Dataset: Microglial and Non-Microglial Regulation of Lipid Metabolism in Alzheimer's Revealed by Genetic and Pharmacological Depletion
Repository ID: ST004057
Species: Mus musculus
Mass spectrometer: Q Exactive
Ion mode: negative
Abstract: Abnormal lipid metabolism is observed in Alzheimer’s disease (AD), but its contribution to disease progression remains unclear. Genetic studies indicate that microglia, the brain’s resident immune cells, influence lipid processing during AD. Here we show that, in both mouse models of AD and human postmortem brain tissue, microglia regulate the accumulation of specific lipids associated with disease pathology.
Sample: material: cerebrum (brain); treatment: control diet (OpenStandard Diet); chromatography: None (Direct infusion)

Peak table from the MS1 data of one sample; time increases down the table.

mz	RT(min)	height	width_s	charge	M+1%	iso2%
829.461	2.21	9.0e4	5	-	-	-
607.471	2.21	8.9e4	5	-	-	-
660.386	2.21	8.8e4	5	-	-	-
563.302	2.21	7.9e4	4	-	-	-
843.592	2.21	7.8e4	5	-	-	-
756.934	2.21	7.6e4	7	-	-	-
785.551	2.21	7.5e4	5	-	-	-
777.562	2.21	7.2e4	9	-	-	-
711.435	2.21	7.2e4	3	-	-	-
856.567	2.21	7.0e4	7	-	-	-
743.541	2.21	7.0e4	9	-	-	-
620.919	2.21	7.0e4	10	-	-	-
850.521	2.21	5.3e4	6	-	-	-
634.335	2.21	5.3e4	4	-	-	-
880.610	2.21	5.2e4	7	-	-	-
578.273	2.22	1.3e5	3	-	-	-
929.132	2.22	4.4e4	3	-	-	-
625.942	2.22	2.0e5	6	-	-	-
759.938	2.22	1.9e5	9	-	-	-
790.936	2.22	1.6e5	6	-	-	-
584.949	2.22	1.2e5	6	-	-	-
684.942	2.22	1.1e5	7	-	-	-
567.272	2.22	1.1e5	7	-	-	-
809.430	2.22	7.3e4	3	-	-	-
584.416	2.22	6.8e4	12	-	-	-
768.954	2.22	5.2e4	3	-	-	-
609.452	2.22	4.6e4	5	-	-	-
699.588	2.22	4.2e4	7	-	-	-
709.438	2.23	1.9e5	6	2	134	-
576.952	2.23	1.9e5	6	-	-	-
736.483	2.23	1.6e5	16	-	-	-
784.547	2.23	1.4e5	7	-	-	-
749.492	2.23	1.3e5	6	-	-	-
695.476	2.23	1.3e5	16	-	-	-
593.448	2.23	1.1e5	13	-	-	-
921.847	2.23	1.1e5	7	-	-	-
658.948	2.23	9.6e4	7	-	-	-
724.944	2.23	8.9e4	7	-	-	-
726.438	2.23	8.6e4	14	-	-	-
852.573	2.23	7.4e4	10	-	-	-
